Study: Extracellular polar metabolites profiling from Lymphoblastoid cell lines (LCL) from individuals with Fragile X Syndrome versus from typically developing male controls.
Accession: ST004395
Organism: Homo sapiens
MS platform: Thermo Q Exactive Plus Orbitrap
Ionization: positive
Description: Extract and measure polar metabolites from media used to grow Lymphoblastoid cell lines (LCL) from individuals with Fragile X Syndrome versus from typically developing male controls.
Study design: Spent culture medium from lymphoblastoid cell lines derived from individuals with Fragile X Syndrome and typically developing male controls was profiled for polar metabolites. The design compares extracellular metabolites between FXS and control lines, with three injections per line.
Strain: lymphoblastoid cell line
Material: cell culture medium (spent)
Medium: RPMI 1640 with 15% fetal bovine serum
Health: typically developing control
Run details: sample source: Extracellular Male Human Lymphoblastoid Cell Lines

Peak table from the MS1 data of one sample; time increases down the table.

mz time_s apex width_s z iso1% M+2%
156.070 509 2.1e5 11 - - -
321.033 509 2.0e5 11 - - -
315.127 509 1.7e5 23 - - -
301.099 509 1.3e5 10 - - -
236.073 509 1.2e5 9 - - -
137.107 509 8.8e4 46 - - -
317.095 510 2.1e5 13 - - -
267.097 510 1.8e5 7 - - -
120.044 510 1.8e5 10 - - -
343.015 510 1.4e5 6 - - -
576.192 510 1.2e5 13 - - -
138.055 510 7.7e4 11 - - -
367.065 510 6.7e4 14 - - -
314.324 512 2.1e5 73 - - -
182.165 512 2.0e5 6 - - -
341.316 512 1.7e5 49 - - -
345.075 512 1.6e5 7 - - -
708.510 512 1.2e5 86 - - -
531.350 512 1.0e5 46 - - -
272.258 512 7.9e4 14 - - -
519.370 512 6.9e4 10 - - -
445.164 512 6.6e4 7 - - -
117.066 513 1.3e5 14 - - -
366.031 513 1.1e5 9 - - -
331.059 513 1.1e5 6 - - -
210.124 513 7.0e4 20 - - -
192.998 513 6.7e4 7 - - -
254.020 513 6.5e4 33 - - -
150.014 515 1.1e5 13 - - -
143.081 515 1.0e5 49 - - -
114.105 515 8.9e4 16 - - -
163.075 515 8.1e4 11 - - -
124.040 515 7.4e4 23 - - -
171.138 515 6.9e4 9 - - -
73.077 516 1.5e5 53 - - -
148.133 516 6.2e4 7 - - -
360.074 516 5.7e4 7 - - -
265.069 517 2.5e5 13 - - -
85.076 517 1.6e5 85 - - -
139.086 517 9.4e4 86 - - -
